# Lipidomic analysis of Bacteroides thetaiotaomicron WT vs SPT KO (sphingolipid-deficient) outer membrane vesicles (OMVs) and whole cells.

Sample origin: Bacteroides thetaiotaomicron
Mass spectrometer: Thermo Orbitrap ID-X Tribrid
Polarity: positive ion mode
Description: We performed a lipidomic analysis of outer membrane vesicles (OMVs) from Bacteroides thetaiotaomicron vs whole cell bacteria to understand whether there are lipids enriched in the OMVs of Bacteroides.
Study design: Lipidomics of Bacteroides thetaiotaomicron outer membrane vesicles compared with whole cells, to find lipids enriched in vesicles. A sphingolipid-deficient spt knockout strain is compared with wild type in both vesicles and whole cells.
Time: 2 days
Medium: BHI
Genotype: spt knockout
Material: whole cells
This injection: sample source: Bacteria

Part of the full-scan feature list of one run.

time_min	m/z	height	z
3.71	467.204	1.1e5	1
3.71	377.173	9.5e4	-
3.71	262.123	8.9e4	-
3.71	580.369	4.6e4	-
3.71	752.370	1.3e5	1
3.71	337.180	1.0e5	1
3.71	371.241	9.6e4	-
3.71	502.193	7.5e4	1
3.71	594.312	6.7e4	1
3.72	484.348	1.6e5	1
3.72	450.270	1.5e5	1
3.72	254.211	1.0e5	-
3.72	236.201	9.4e4	-
3.72	455.225	9.2e4	1
3.72	235.169	8.4e4	-
3.72	477.111	5.5e4	-
3.72	415.233	4.5e4	-
3.72	712.448	4.5e4	-
3.72	324.217	4.4e4	-
3.73	299.162	2.3e5	1
3.73	401.125	1.8e5	1
3.73	339.155	1.5e5	-
3.73	415.141	1.1e5	-
3.73	365.164	9.9e4	-
3.73	469.112	9.3e4	-
3.73	680.349	9.2e4	1
3.73	242.284	8.9e4	-
3.73	238.144	8.4e4	-
3.73	483.128	8.2e4	-
3.73	237.185	6.7e4	-
3.73	280.188	6.4e4	-
3.73	545.098	6.2e4	-
3.73	305.121	5.6e4	-
3.73	258.206	5.1e4	-
3.73	392.175	4.9e4	-
3.73	551.115	4.7e4	-
3.73	463.095	4.5e4	-
3.73	223.217	4.3e4	-
3.73	393.159	4.3e4	-
3.73	572.401	1.3e5	1
3.73	706.328	7.4e4	1
3.74	370.332	1.5e5	-
3.74	286.274	1.1e5	-
3.74	443.264	8.5e4	1
3.74	987.405	8.2e4	1
3.74	429.281	6.6e4	-
3.74	263.201	6.5e4	-
3.74	415.212	4.7e4	-
3.74	257.099	4.4e4	-
3.75	273.206	1.2e5	-
3.75	466.176	1.2e5	-
3.75	241.107	8.0e4	-
3.75	228.269	7.4e4	-
3.75	415.246	7.3e4	-
3.75	259.190	7.3e4	-
3.75	256.263	7.0e4	-
3.75	267.157	6.9e4	-
3.75	412.327	6.8e4	-
3.75	608.328	6.6e4	-
3.75	227.162	6.3e4	-
3.75	319.152	4.8e4	-
3.75	910.428	2.0e5	1
3.75	362.327	1.1e5	-
3.75	459.238	6.3e4	-
3.75	344.316	5.6e4	-
3.75	265.179	4.7e4	-
3.75	251.248	4.5e4	-
3.75	313.178	4.4e4	-
3.75	298.274	4.3e4	-
3.76	406.353	2.0e5	1
3.76	585.252	1.6e5	1
3.76	580.297	1.1e5	1
3.76	478.301	1.0e5	1
3.76	256.300	9.0e4	-
3.76	335.221	7.4e4	-
3.76	319.079	5.4e4	-
3.76	384.215	4.8e4	-
3.76	397.259	4.1e4	-
3.77	225.149	2.3e5	-
3.77	243.159	1.9e5	1
3.77	362.233	1.4e5	1
3.77	265.141	1.3e5	-
3.77	349.094	1.1e5	-
3.77	838.407	1.0e5	1
3.77	357.204	7.1e4	-
3.77	396.296	6.9e4	-
3.77	363.109	6.9e4	-
3.77	435.214	5.7e4	-
3.77	433.046	5.4e4	-
3.77	476.322	5.2e4	-
3.77	309.105	4.8e4	-
3.77	283.189	4.7e4	-
3.77	520.348	4.4e4	-
3.77	332.280	1.8e5	1
3.77	313.237	1.1e5	1
3.77	309.170	1.0e5	-
3.77	253.180	9.9e4	-
3.77	287.123	9.6e4	-
3.77	277.216	8.9e4	-
3.77	371.076	8.7e4	-
3.77	368.301	8.0e4	-
3.77	680.349	7.8e4	-
3.77	475.034	6.5e4	-
3.77	313.132	5.8e4	-
3.77	355.246	5.4e4	-
3.77	351.274	5.2e4	-
3.77	331.248	5.2e4	-
3.77	564.374	5.1e4	-
3.77	341.127	4.2e4	-
3.78	582.458	2.5e5	1
3.78	1068.486	2.2e5	1
3.78	626.484	1.6e5	1
3.78	534.747	1.1e5	-
3.78	670.510	1.0e5	-
3.78	766.386	7.4e4	-
3.78	421.202	6.1e4	-
3.78	608.401	4.8e4	-
3.78	652.427	4.8e4	-
3.78	447.062	4.8e4	-
3.79	543.260	2.4e5	2
3.79	254.211	2.4e5	1
3.79	296.220	1.5e5	-
3.79	294.204	6.7e4	-
3.79	521.164	6.3e4	-
3.79	377.172	5.2e4	-
3.79	714.536	4.7e4	-
3.79	324.274	4.6e4	-
3.79	276.196	1.9e5	1
3.79	483.220	1.4e5	1
3.79	792.365	6.0e4	-
3.79	285.290	5.4e4	-
3.79	336.251	4.3e4	-
3.80	362.327	1.6e5	-
3.80	996.464	1.5e5	1
3.80	518.332	1.4e5	-
3.80	435.235	1.2e5	-
3.80	387.047	1.1e5	-
3.80	694.364	9.5e4	-
3.80	357.225	9.0e4	-
3.80	441.298	8.7e4	1
3.80	446.911	6.1e4	-
3.80	474.306	4.6e4	-
3.80	354.337	4.6e4	-
3.80	271.274	4.4e4	-
3.81	422.348	2.4e5	1
3.81	256.227	2.4e5	-
3.81	388.342	2.3e5	1
3.81	562.358	1.7e5	1
3.81	640.463	1.6e5	1
3.81	606.385	1.5e5	1
3.81	278.209	1.2e5	-
3.81	288.922	1.0e5	-
3.81	385.050	1.0e5	-
3.81	656.400	1.0e5	-
3.81	290.268	9.9e4	-
3.81	234.950	8.7e4	-
3.81	924.444	7.5e4	-
3.81	684.489	7.3e4	-
3.81	496.898	7.2e4	-
3.81	270.279	7.1e4	-
3.81	359.243	7.0e4	-
3.81	497.272	6.9e4	-
3.81	248.966	6.0e4	-
3.81	498.872	4.8e4	-
3.81	542.390	1.3e5	1
3.81	650.411	1.2e5	1
3.81	694.437	1.0e5	1
3.81	700.427	9.1e4	-
3.81	237.185	8.4e4	-
3.81	257.211	6.3e4	-
3.81	418.909	5.8e4	-
3.82	506.296	1.6e5	1
3.82	642.479	1.5e5	-
3.82	577.765	1.0e5	2
3.82	686.505	8.7e4	-
3.82	306.204	8.6e4	-
3.82	738.463	6.9e4	-
3.82	1154.522	6.6e4	-
3.82	319.079	5.6e4	-
3.82	415.246	5.2e4	-
3.82	394.930	4.4e4	-
3.82	730.531	4.2e4	-
3.82	322.235	1.7e5	-
3.82	367.246	1.2e5	-
3.82	630.442	1.2e5	1
3.82	608.291	9.7e4	1
3.82	613.247	9.5e4	1
3.82	782.490	4.2e4	-
3.83	550.268	8.2e4	2
3.83	240.232	7.5e4	-
3.83	344.316	7.2e4	-
3.83	268.227	5.9e4	-
3.84	301.285	1.4e5	-
3.84	415.139	9.1e4	-
3.84	387.108	7.5e4	-
3.84	479.111	7.2e4	-
3.84	401.123	7.0e4	-
3.84	235.096	5.0e4	-
3.84	1082.501	4.8e4	-
3.84	290.209	4.7e4	-
